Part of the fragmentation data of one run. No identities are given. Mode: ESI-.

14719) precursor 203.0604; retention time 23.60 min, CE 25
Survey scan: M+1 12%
114.9382 (53), 118.9655 (86), 156.9995 (51), 158.9976 (42), 161.0130 (999), 203.0604 (255)

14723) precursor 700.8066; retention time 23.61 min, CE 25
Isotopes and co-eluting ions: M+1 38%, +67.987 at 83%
85.0358 (137), 94.9445 (149), 102.9562 (277), 112.9851 (531), 118.9623 (147), 174.9563 (226), 256.3046 (176), 304.9145 (999), 362.1090 (170), 434.8740 (609), 449.3755 (217), 564.8389 (331), 635.0945 (171)

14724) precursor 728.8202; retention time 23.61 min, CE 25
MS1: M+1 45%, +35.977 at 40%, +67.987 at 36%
112.9850 (947), 174.9563 (658), 237.1004 (319), 304.9160 (999), 388.8936 (452), 418.7769 (377)

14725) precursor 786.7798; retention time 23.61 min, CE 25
102.9560 (415), 112.9848 (999), 174.9549 (471), 216.2309 (944), 242.9449 (437), 310.9322 (684), 365.3114 (399), 369.6780 (431), 533.4088 (366)

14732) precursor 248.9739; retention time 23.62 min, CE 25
112.9849 (904), 180.9124 (343), 248.9740 (999)

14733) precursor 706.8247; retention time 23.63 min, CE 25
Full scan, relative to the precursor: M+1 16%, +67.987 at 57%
112.9849 (174), 174.9556 (247), 180.1924 (59), 214.0982 (191), 304.9151 (999), 366.8972 (89), 434.8747 (754), 600.2352 (85), 630.3918 (74)

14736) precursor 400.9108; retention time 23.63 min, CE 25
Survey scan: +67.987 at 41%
93.8959 (177), 112.9848 (999), 141.8395 (207), 174.9558 (489), 248.9013 (419), 264.8754 (217), 264.9364 (388), 313.0973 (503), 331.1094 (915), 333.0042 (223), 357.0894 (644)

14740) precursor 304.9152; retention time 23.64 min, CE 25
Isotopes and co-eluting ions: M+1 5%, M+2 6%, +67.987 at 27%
146.9608 (172), 174.9559 (999)

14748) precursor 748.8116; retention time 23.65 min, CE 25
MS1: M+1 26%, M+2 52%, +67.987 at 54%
104.0049 (170), 104.1399 (160), 112.9852 (643), 174.9574 (236), 278.9160 (285), 408.8716 (999), 418.8763 (185), 476.8628 (710)

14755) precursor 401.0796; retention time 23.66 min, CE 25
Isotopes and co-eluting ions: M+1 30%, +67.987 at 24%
112.9850 (999), 162.9617 (165), 174.9565 (206), 233.1155 (198), 248.9069 (405), 264.8757 (355), 264.9379 (292), 313.1013 (365), 331.1119 (974), 332.8636 (226), 333.0035 (223), 357.0886 (852)

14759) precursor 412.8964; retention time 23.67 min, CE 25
82.9082 (198), 159.0713 (153), 174.9571 (230), 185.9021 (192), 208.9120 (222), 276.9222 (999), 344.8284 (262)

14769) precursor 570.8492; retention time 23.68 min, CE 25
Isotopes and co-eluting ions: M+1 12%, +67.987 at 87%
112.9850 (48), 174.9561 (328), 215.1353 (70), 304.9150 (999), 434.8737 (310)

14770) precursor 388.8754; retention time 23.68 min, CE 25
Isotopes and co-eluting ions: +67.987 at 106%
75.8980 (53), 174.9562 (999), 215.2045 (54), 249.9494 (56), 252.9104 (100), 276.8977 (116), 301.9490 (114)

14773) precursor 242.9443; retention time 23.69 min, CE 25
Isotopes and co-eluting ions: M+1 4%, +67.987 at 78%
146.9608 (258), 174.9559 (999)

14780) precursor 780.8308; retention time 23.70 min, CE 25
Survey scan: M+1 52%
112.9848 (280), 132.8735 (145), 170.1031 (162), 208.9206 (150), 215.1853 (300), 304.9148 (999), 372.9058 (208), 395.2326 (170), 583.3582 (179), 633.0486 (180)

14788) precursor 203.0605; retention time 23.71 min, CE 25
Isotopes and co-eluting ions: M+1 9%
114.9381 (66), 118.9657 (98), 156.9992 (60), 158.9975 (53), 161.0130 (999), 203.0606 (233)

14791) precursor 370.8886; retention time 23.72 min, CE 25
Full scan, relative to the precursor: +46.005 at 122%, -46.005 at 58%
82.0339 (142), 139.1699 (113), 166.9241 (999), 174.9562 (390), 192.7778 (108), 234.9133 (268), 327.0863 (172)

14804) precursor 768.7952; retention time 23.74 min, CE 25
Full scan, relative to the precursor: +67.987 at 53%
81.0820 (348), 112.9852 (837), 139.8831 (290), 174.9567 (518), 185.0432 (295), 217.9483 (340), 304.9155 (999), 434.8779 (877), 537.4645 (309), 564.8313 (616), 708.8489 (340)

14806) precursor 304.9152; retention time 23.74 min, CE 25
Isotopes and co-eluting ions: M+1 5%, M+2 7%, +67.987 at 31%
146.9608 (176), 174.9560 (999)

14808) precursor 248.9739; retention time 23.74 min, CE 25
112.9849 (926), 180.9126 (335), 180.9722 (39), 248.9741 (999)

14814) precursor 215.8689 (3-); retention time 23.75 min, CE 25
125.8727 (853), 125.9761 (80), 157.8627 (999), 206.2733 (85), 206.2946 (80), 213.7620 (85), 506.6025 (80)

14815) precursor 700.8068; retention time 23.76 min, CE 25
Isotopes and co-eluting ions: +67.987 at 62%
112.9848 (531), 174.9561 (335), 217.9439 (235), 301.9044 (144), 304.9143 (999), 434.8733 (275), 464.2567 (159), 564.8353 (273)

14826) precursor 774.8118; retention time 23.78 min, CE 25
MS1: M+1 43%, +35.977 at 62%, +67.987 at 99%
112.9848 (401), 163.7951 (149), 174.9558 (188), 217.9332 (150), 253.1608 (136), 304.9152 (959), 434.8744 (999)

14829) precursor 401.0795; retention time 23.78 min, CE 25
87.0489 (137), 112.9848 (999), 174.9555 (280), 180.9738 (149), 183.1789 (157), 203.9454 (141), 216.0178 (266), 248.9043 (308), 264.8730 (198), 264.9385 (492), 265.8930 (190), 270.8853 (210), 313.1008 (460), 331.1114 (750), 333.0027 (175), 357.0899 (824)

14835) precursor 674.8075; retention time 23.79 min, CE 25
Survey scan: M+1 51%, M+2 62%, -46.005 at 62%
99.0564 (316), 112.9848 (629), 174.9553 (508), 192.2262 (344), 214.0756 (525), 214.0967 (999), 278.9138 (482), 538.8307 (826)

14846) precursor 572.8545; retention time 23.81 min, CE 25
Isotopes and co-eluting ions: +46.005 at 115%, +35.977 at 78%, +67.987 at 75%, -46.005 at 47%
97.8936 (322), 103.1357 (330), 164.9279 (677), 174.9566 (999), 216.9441 (643), 232.9163 (954), 242.9455 (366), 284.9322 (769), 381.1766 (363)

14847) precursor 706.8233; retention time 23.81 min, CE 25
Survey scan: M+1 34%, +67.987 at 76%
102.9564 (109), 112.9851 (253), 141.8867 (78), 174.9560 (282), 178.1063 (99), 213.7754 (220), 213.7968 (168), 298.3093 (83), 304.9148 (999), 434.8727 (802)

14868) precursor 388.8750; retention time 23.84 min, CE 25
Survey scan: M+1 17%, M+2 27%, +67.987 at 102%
146.9605 (73), 174.9561 (999), 213.8469 (248), 252.9116 (94)

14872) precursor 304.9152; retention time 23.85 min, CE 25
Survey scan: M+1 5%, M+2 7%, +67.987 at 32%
146.9608 (162), 174.9560 (999)

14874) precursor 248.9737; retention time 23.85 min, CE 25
112.9849 (999), 180.9126 (343), 180.9236 (100), 248.9739 (935)

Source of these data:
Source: Homo sapiens
Acquired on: ABI Sciex 6600 TripleTOF
Study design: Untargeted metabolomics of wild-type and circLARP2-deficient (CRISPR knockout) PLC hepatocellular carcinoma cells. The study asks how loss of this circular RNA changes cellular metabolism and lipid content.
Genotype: wild type
Material: Cultured cells
Strain: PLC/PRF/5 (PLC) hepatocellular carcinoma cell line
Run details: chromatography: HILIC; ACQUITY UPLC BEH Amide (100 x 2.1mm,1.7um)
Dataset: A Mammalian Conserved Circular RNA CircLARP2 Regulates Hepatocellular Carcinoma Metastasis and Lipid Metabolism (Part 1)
